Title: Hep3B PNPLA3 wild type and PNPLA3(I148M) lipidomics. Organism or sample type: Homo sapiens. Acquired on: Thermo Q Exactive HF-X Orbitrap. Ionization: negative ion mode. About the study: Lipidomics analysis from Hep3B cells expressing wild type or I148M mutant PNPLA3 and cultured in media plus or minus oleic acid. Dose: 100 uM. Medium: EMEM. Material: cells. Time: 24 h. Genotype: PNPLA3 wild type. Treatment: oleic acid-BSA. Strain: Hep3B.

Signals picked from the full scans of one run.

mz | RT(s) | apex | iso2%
709.647 | 646 | 1.1e6 | -
729.615 | 647 | 6.1e6 | 12
782.638 | 647 | 5.7e6 | 12
806.534 | 647 | 5.5e5 | -
563.228 | 647 | 5.4e5 | 42
365.342 | 647 | 4.1e5 | -
738.508 | 648 | 1.0e6 | 18
505.350 | 648 | 4.3e5 | -
799.550 | 649 | 4.6e6 | -
753.539 | 649 | 5.8e5 | -
750.529 | 650 | 2.3e7 | 11
248.960 | 650 | 6.7e6 | -
744.564 | 650 | 5.5e6 | 14
712.492 | 650 | 9.3e5 | 15
698.558 | 650 | 7.7e5 | -
818.517 | 650 | 5.8e5 | -
732.497 | 650 | 5.2e5 | 24
726.508 | 650 | 5.0e5 | -
759.519 | 650 | 4.3e5 | -
560.228 | 650 | 3.6e5 | -
764.515 | 651 | 6.2e6 | -
762.593 | 651 | 5.8e5 | -
876.576 | 652 | 1.3e7 | 17
235.926 | 652 | 1.7e6 | -
231.931 | 652 | 1.2e6 | -
812.551 | 652 | 1.1e6 | -
249.978 | 652 | 6.2e5 | -
1468.036 | 653 | 5.1e5 | 31
859.534 | 654 | 4.5e5 | -
830.496 | 654 | 1.1e6 | 13
762.508 | 655 | 4.9e7 | -
765.518 | 655 | 1.2e6 | -
1494.052 | 656 | 8.4e5 | 48
1552.037 | 656 | 5.7e5 | 49
773.582 | 658 | 3.1e6 | 14
912.568 | 658 | 3.8e5 | -
662.477 | 659 | 7.7e5 | -
788.524 | 661 | 1.4e8 | 14
885.550 | 661 | 2.7e6 | 13
856.511 | 661 | 2.3e6 | 14
1578.052 | 661 | 1.7e6 | 60
795.014 | 661 | 5.4e5 | -
782.112 | 661 | 5.1e5 | -
1520.068 | 661 | 2.0e6 | 48
918.481 | 661 | 3.7e5 | -
909.549 | 662 | 5.0e6 | 18
214.486 | 662 | 4.3e5 | -
1546.085 | 663 | 4.9e5 | 53
1570.082 | 663 | 3.8e5 | 67
776.611 | 665 | 5.2e5 | -
844.532 | 667 | 1.7e6 | -
1508.090 | 667 | 1.2e6 | 46
776.545 | 668 | 8.4e7 | 12
826.561 | 668 | 4.2e7 | 15
689.496 | 668 | 2.6e6 | -
1534.105 | 668 | 1.1e6 | 40
1558.105 | 668 | 9.3e5 | 69
894.548 | 668 | 7.3e5 | -
845.536 | 669 | 6.9e5 | -
688.492 | 670 | 6.2e6 | -
716.521 | 670 | 2.1e6 | -
776.478 | 670 | 3.9e5 | -
767.543 | 670 | 3.8e5 | -
1584.121 | 671 | 9.7e5 | 45
921.567 | 671 | 3.9e5 | -
734.498 | 672 | 9.6e5 | -
852.576 | 673 | 3.5e7 | 16
860.545 | 673 | 8.1e5 | -
1610.135 | 673 | 5.6e5 | 54
920.564 | 674 | 7.3e5 | -
802.561 | 675 | 5.7e7 | -
834.529 | 675 | 1.5e7 | 17
870.548 | 675 | 1.1e6 | -
1593.093 | 675 | 4.6e5 | -
1619.106 | 675 | 4.2e5 | 55
861.550 | 675 | 2.7e7 | 15
840.554 | 676 | 5.4e5 | -
714.508 | 677 | 1.3e7 | -
804.567 | 677 | 7.5e6 | 4
871.551 | 677 | 4.9e5 | -
636.482 | 677 | 4.7e5 | -
1561.122 | 677 | 4.5e5 | -
738.508 | 678 | 6.2e7 | 12
749.581 | 678 | 2.1e6 | 11
568.495 | 678 | 1.2e6 | -
1496.068 | 678 | 9.8e5 | 57
806.496 | 678 | 8.8e5 | -
1546.083 | 678 | 4.4e5 | -
1504.037 | 679 | 7.0e5 | 44
1572.100 | 679 | 3.7e5 | -
760.514 | 680 | 7.8e6 | 12
878.592 | 680 | 2.1e6 | -
1522.085 | 682 | 1.2e6 | 40
911.566 | 682 | 4.4e6 | 16
721.503 | 682 | 1.1e6 | -
214.483 | 682 | 5.8e5 | -
894.482 | 682 | 3.7e5 | -
885.550 | 683 | 1.5e8 | 17
953.537 | 683 | 1.3e6 | 20
1772.105 | 683 | 7.4e5 | 66
764.911 | 683 | 4.3e5 | -
880.599 | 683 | 4.1e5 | -
764.524 | 684 | 1.5e8 | 13
231.931 | 684 | 2.9e6 | -
1651.080 | 684 | 2.7e6 | 47
1530.053 | 684 | 2.1e6 | 49
833.515 | 684 | 1.0e6 | -
1643.111 | 684 | 7.0e5 | 58
770.722 | 684 | 5.8e5 | -
893.280 | 684 | 5.5e5 | -
877.920 | 684 | 5.1e5 | -
758.400 | 684 | 5.0e5 | -
764.122 | 684 | 4.8e5 | -
747.519 | 687 | 1.7e7 | 12
832.511 | 687 | 2.1e6 | -
764.589 | 687 | 7.0e5 | -
1548.100 | 687 | 5.2e5 | 61
848.545 | 689 | 7.0e5 | -
790.539 | 690 | 2.0e7 | 14
786.529 | 690 | 1.1e7 | -
828.576 | 691 | 2.6e7 | 15
858.526 | 691 | 4.5e5 | -
782.496 | 691 | 4.1e5 | -
896.564 | 695 | 6.9e5 | 17
761.581 | 696 | 1.5e6 | -
861.549 | 696 | 1.4e6 | 18
773.534 | 696 | 8.2e6 | 14
810.529 | 697 | 1.4e7 | 14
740.524 | 699 | 3.4e7 | 12
808.511 | 699 | 1.1e6 | -
746.514 | 700 | 3.9e6 | -
864.577 | 702 | 4.1e5 | -
836.544 | 703 | 4.2e6 | 15
764.545 | 704 | 4.4e6 | 12
797.535 | 704 | 6.2e5 | 20
772.529 | 705 | 1.9e6 | -
776.522 | 706 | 2.0e6 | -
873.550 | 706 | 6.1e5 | -
797.605 | 707 | 4.1e7 | 13
796.598 | 707 | 2.4e6 | -
865.591 | 707 | 1.4e6 | 19
737.583 | 707 | 9.3e5 | 12
752.524 | 708 | 1.4e6 | 14
824.545 | 709 | 7.6e5 | -
235.926 | 711 | 1.4e6 | -
231.931 | 711 | 1.1e6 | -
249.978 | 711 | 4.0e5 | -
790.562 | 711 | 1.4e7 | 13
858.549 | 711 | 5.4e5 | -
1096.700 | 712 | 6.1e5 | 25
709.552 | 714 | 3.8e6 | 11
775.551 | 717 | 6.7e5 | -
854.591 | 718 | 5.5e6 | 16
702.508 | 718 | 2.3e6 | 12
801.566 | 718 | 1.1e6 | -
764.523 | 720 | 1.3e7 | -
816.577 | 720 | 7.4e6 | 15
887.566 | 720 | 7.1e6 | 17
832.511 | 720 | 4.9e5 | -
911.566 | 722 | 8.6e5 | -
790.541 | 724 | 4.8e6 | 16
766.539 | 725 | 1.8e7 | 13
840.576 | 725 | 1.1e6 | -
728.524 | 725 | 5.9e6 | 13
722.513 | 726 | 1.6e6 | 13
582.510 | 730 | 2.7e7 | 8
650.498 | 730 | 1.5e7 | 9
752.524 | 730 | 1.2e7 | 12
778.539 | 730 | 2.7e6 | 16
536.505 | 730 | 2.3e6 | 8
572.482 | 730 | 1.2e6 | 36
599.500 | 730 | 9.1e5 | 11
820.512 | 730 | 5.1e5 | 21
748.530 | 731 | 2.5e6 | -
862.558 | 731 | 3.7e5 | -
774.529 | 733 | 1.2e6 | -
813.597 | 734 | 1.6e6 | 16
899.566 | 734 | 1.4e6 | 17
793.629 | 734 | 7.2e5 | -
812.545 | 735 | 4.6e6 | 14
836.544 | 736 | 1.3e6 | -
248.960 | 740 | 3.1e6 | -
754.540 | 743 | 7.3e5 | -
676.514 | 744 | 5.1e5 | -
687.497 | 744 | 4.4e5 | -
904.607 | 746 | 2.3e6 | -
843.592 | 746 | 8.5e5 | 13
842.593 | 746 | 7.6e5 | -
838.597 | 746 | 4.6e5 | -
713.512 | 746 | 3.9e5 | -
775.598 | 746 | 1.2e7 | 13
715.575 | 746 | 6.0e5 | -
878.592 | 747 | 8.3e6 | -
880.606 | 747 | 4.7e6 | 14
846.549 | 748 | 2.0e6 | 13
913.581 | 748 | 1.5e6 | 22
1512.120 | 748 | 1.4e6 | 51
608.526 | 748 | 1.1e6 | 10
801.614 | 748 | 4.1e5 | -
778.561 | 749 | 1.1e8 | 13
740.524 | 749 | 3.0e6 | 12
718.540 | 749 | 2.7e6 | -
1538.137 | 750 | 4.8e6 | 59
214.481 | 750 | 5.1e5 | -
887.566 | 752 | 4.2e6 | -
793.557 | 752 | 2.4e6 | -
934.535 | 752 | 7.3e5 | -
872.563 | 753 | 5.4e6 | 15
906.622 | 753 | 1.4e6 | -
201.143 | 753 | 6.9e5 | -
1632.140 | 753 | 5.9e5 | 49
1526.115 | 753 | 4.1e5 | -
804.577 | 753 | 3.8e8 | 14
1564.152 | 753 | 1.4e7 | 53
744.555 | 753 | 9.1e6 | 11
804.140 | 753 | 1.0e6 | -
201.149 | 753 | 6.8e5 | -
798.961 | 753 | 5.1e5 | -
201.394 | 753 | 3.8e5 | -
816.554 | 754 | 1.1e7 | -
766.540 | 754 | 5.6e6 | 14
797.969 | 754 | 1.2e6 | -
811.266 | 754 | 1.2e6 | -
805.165 | 754 | 6.7e5 | -
812.282 | 754 | 6.6e5 | -
804.488 | 755 | 2.5e6 | -
804.506 | 755 | 1.6e6 | -
1568.166 | 755 | 7.8e5 | -
805.143 | 756 | 4.3e5 | -
790.540 | 757 | 5.0e7 | 15
1550.116 | 757 | 1.8e6 | 62
214.484 | 757 | 7.2e5 | -
858.527 | 758 | 4.6e5 | -
821.568 | 758 | 4.5e5 | -
804.439 | 758 | 4.1e5 | -
1590.168 | 759 | 8.6e6 | 48
1576.131 | 759 | 1.1e6 | 49
690.508 | 760 | 2.2e6 | 10
830.665 | 761 | 1.2e6 | -
207.654 | 761 | 4.8e5 | -
823.657 | 762 | 6.1e5 | -
830.445 | 762 | 4.1e5 | -
770.571 | 763 | 4.6e6 | -
830.136 | 763 | 6.9e5 | -
207.647 | 763 | 5.2e5 | -
830.592 | 764 | 2.7e8 | 15
1616.183 | 764 | 6.9e6 | 52
898.579 | 764 | 4.5e6 | 15
831.668 | 764 | 7.8e5 | -
960.551 | 764 | 5.7e5 | -
820.566 | 764 | 5.1e5 | -
889.582 | 765 | 1.2e6 | 26
823.665 | 765 | 7.4e5 | -
837.610 | 765 | 7.3e5 | -
838.561 | 765 | 6.1e5 | -
824.649 | 765 | 3.9e5 | -
1476.098 | 766 | 9.4e5 | 48
830.738 | 766 | 4.1e5 | -
784.512 | 766 | 1.1e6 | 18
801.613 | 766 | 8.5e5 | -
716.524 | 767 | 6.8e7 | 10
863.566 | 767 | 4.5e6 | 15
1502.116 | 767 | 2.8e6 | 58
818.571 | 767 | 1.9e6 | -
584.526 | 767 | 4.6e5 | -
1434.055 | 767 | 3.9e5 | -
880.607 | 769 | 2.2e6 | 22
754.540 | 769 | 4.6e5 | -
1460.071 | 770 | 9.9e5 | 54
772.579 | 770 | 6.4e5 | -
1528.131 | 772 | 4.2e6 | 53
748.467 | 772 | 8.4e5 | -
742.899 | 772 | 8.2e5 | -
736.681 | 772 | 7.8e5 | -
737.671 | 772 | 4.2e5 | -
901.583 | 772 | 3.6e5 | -
742.169 | 773 | 9.9e5 | -
1508.069 | 773 | 4.6e5 | -
742.540 | 774 | 2.8e8 | 12
1486.084 | 774 | 5.8e6 | 48
762.529 | 774 | 1.6e6 | -
581.526 | 774 | 7.4e5 | -
854.592 | 775 | 1.2e7 | -
810.527 | 775 | 4.8e6 | 16
872.498 | 775 | 9.3e5 | -
742.153 | 775 | 8.0e5 | -
748.471 | 776 | 7.9e5 | -
856.527 | 776 | 4.1e5 | -
749.486 | 776 | 3.7e5 | -
792.555 | 778 | 2.0e7 | 13
1510.084 | 778 | 2.2e6 | 50
1027.866 | 779 | 4.4e6 | 28
814.561 | 779 | 1.6e6 | -
1095.852 | 779 | 8.2e5 | 21
214.482 | 779 | 5.6e5 | -
1552.132 | 780 | 1.6e6 | 52
725.642 | 780 | 8.3e5 | -
1526.116 | 780 | 7.5e5 | -
889.582 | 780 | 5.9e5 | -
1560.101 | 780 | 5.7e5 | 58
766.409 | 780 | 4.2e5 | -
1534.084 | 781 | 5.6e6 | 47
749.533 | 781 | 3.7e5 | -
766.540 | 782 | 2.3e8 | 13
788.545 | 782 | 1.5e7 | 14
834.527 | 782 | 4.9e6 | 17
1007.898 | 782 | 1.1e6 | 26
1556.076 | 782 | 9.5e5 | 43
896.497 | 782 | 8.2e5 | -
880.526 | 782 | 4.4e5 | -
850.500 | 782 | 3.8e5 | -
818.568 | 783 | 1.5e6 | 12
760.394 | 783 | 7.0e5 | -
772.760 | 783 | 6.6e5 | -
596.526 | 783 | 6.0e5 | -
726.645 | 784 | 5.1e5 | -
915.595 | 785 | 5.2e5 | -
913.582 | 785 | 3.7e5 | -
584.525 | 785 | 5.1e5 | -
860.543 | 786 | 5.5e5 | 19
856.606 | 787 | 3.4e6 | 16
775.550 | 788 | 1.8e6 | 19
802.561 | 793 | 5.5e5 | -
742.540 | 796 | 2.2e7 | -
1192.757 | 798 | 4.1e5 | 26
798.605 | 799 | 5.0e5 | -
889.582 | 801 | 4.4e6 | 18
813.598 | 802 | 1.6e6 | 12
797.603 | 802 | 8.9e5 | -
793.629 | 802 | 6.9e5 | -
1277.809 | 803 | 4.8e5 | 35
754.539 | 804 | 1.2e6 | -
774.545 | 805 | 3.1e6 | -
1150.747 | 807 | 5.3e5 | 28
789.613 | 807 | 3.7e5 | 19
780.556 | 809 | 8.9e5 | 13
792.578 | 812 | 2.0e6 | -
1124.731 | 812 | 4.2e5 | 34
762.566 | 814 | 4.2e5 | -
756.555 | 817 | 3.1e6 | 14
794.570 | 817 | 2.1e6 | 15
883.627 | 817 | 4.3e5 | -
730.540 | 819 | 5.3e6 | 11
792.557 | 819 | 3.8e6 | -
844.608 | 819 | 2.2e6 | 16
700.529 | 819 | 9.5e5 | 10
768.555 | 820 | 1.8e7 | 13
818.593 | 820 | 6.4e6 | -
836.542 | 820 | 1.1e6 | 17
882.623 | 820 | 8.8e5 | -
1176.762 | 820 | 6.5e5 | 28
886.581 | 820 | 3.8e5 | -
788.583 | 822 | 4.6e5 | -
726.545 | 824 | 5.2e5 | 14
820.598 | 827 | 9.3e5 | 13
750.545 | 830 | 2.3e6 | 13
908.639 | 830 | 4.0e5 | -
888.625 | 832 | 8.7e5 | 22
780.556 | 833 | 2.4e6 | 18
1150.747 | 833 | 5.1e5 | 23
610.542 | 834 | 3.3e6 | 9
678.529 | 834 | 2.5e6 | 11
776.561 | 834 | 5.8e5 | -
248.960 | 838 | 4.8e6 | -
764.581 | 840 | 4.1e5 | -
1050.677 | 840 | 3.7e5 | 29
790.597 | 842 | 1.2e6 | -
226.978 | 843 | 3.9e5 | -
794.571 | 846 | 7.0e6 | 14
862.559 | 846 | 4.3e5 | 19
844.584 | 848 | 2.0e6 | 19
768.556 | 850 | 1.6e7 | -
836.543 | 850 | 1.0e6 | -
1397.852 | 851 | 8.1e5 | 37
793.630 | 853 | 6.7e5 | -
704.545 | 854 | 4.3e5 | 7
829.645 | 854 | 4.1e6 | 16
636.557 | 855 | 7.4e5 | 12
756.555 | 856 | 9.8e5 | 13
968.583 | 856 | 3.9e5 | 17
803.629 | 857 | 3.4e6 | 12
900.595 | 857 | 1.7e6 | -
818.572 | 859 | 3.9e5 | -
874.578 | 861 | 5.7e5 | -
806.592 | 861 | 1.1e7 | 14
718.540 | 861 | 3.1e6 | 12
926.611 | 862 | 1.3e6 | -
858.623 | 863 | 2.6e7 | 16
855.660 | 863 | 8.5e6 | 17
838.558 | 863 | 1.3e6 | 16
798.605 | 863 | 5.6e5 | -
770.571 | 864 | 3.1e7 | 13
923.647 | 864 | 4.4e5 | -
888.623 | 865 | 6.8e5 | 17
1558.178 | 865 | 5.6e5 | 53
832.608 | 866 | 3.6e7 | 15
744.555 | 868 | 6.8e7 | 12
1532.162 | 868 | 7.8e5 | 56
816.576 | 868 | 7.3e5 | -
852.658 | 868 | 4.3e5 | -
